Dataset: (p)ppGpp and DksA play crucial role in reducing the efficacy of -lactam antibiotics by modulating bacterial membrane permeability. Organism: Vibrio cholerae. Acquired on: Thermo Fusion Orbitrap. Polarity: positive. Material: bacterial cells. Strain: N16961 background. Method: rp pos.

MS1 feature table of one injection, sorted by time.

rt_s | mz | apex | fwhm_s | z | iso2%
402 | 248.9674 | 5.3e3 | 32 | - | -
402 | 175.9852 | 5.1e3 | 39 | - | -
402 | 329.0053 | 4.9e3 | 20 | - | -
403 | 138.0550 | 3.3e4 | 9 | - | -
403 | 332.2181 | 3.2e4 | 7 | - | -
403 | 120.0445 | 2.9e4 | 5 | - | -
403 | 185.0785 | 1.3e4 | 14 | - | -
403 | 114.0551 | 1.2e4 | 404 | - | -
403 | 597.6783 | 6.0e3 | 30 | - | -
403 | 267.2319 | 5.8e3 | 14 | - | -
403 | 183.0628 | 5.3e3 | 16 | - | -
403 | 146.9740 | 4.3e3 | 11 | - | -
403 | 175.1108 | 3.8e3 | 16 | - | -
405 | 137.0595 | 6.3e3 | 34 | - | -
405 | 108.0809 | 6.3e3 | 60 | - | -
405 | 191.1431 | 5.5e3 | 23 | - | -
407 | 237.0793 | 3.6e4 | 369 | - | -
407 | 477.1464 | 3.1e4 | 303 | - | -
407 | 328.2231 | 2.7e4 | 7 | - | -
407 | 364.1866 | 1.2e4 | 7 | - | -
407 | 235.2462 | 5.6e3 | 48 | - | -
407 | 104.0707 | 5.4e3 | 51 | - | -
409 | 171.0993 | 2.3e4 | 11 | - | -
409 | 143.0703 | 2.0e4 | 48 | - | -
409 | 215.1642 | 1.7e4 | 365 | - | -
409 | 203.1642 | 8.5e3 | 293 | - | -
409 | 168.9804 | 6.4e3 | 27 | - | -
409 | 131.9615 | 6.0e3 | 21 | - | -
409 | 255.1956 | 5.1e3 | 16 | - | -
409 | 115.0381 | 4.9e3 | 35 | - | -
409 | 225.1468 | 4.5e3 | 23 | - | -
409 | 178.0355 | 4.4e3 | 12 | - | -
409 | 165.1639 | 4.2e3 | 37 | - | -
409 | 255.2684 | 4.0e3 | 14 | - | -
410 | 392.2181 | 2.4e4 | 5 | - | -
410 | 167.1066 | 1.5e4 | 9 | - | -
410 | 593.1579 | 1.2e4 | 103 | - | -
410 | 394.2339 | 1.2e4 | 7 | - | -
410 | 288.1919 | 1.0e4 | 12 | - | -
410 | 195.1227 | 7.1e3 | 73 | - | -
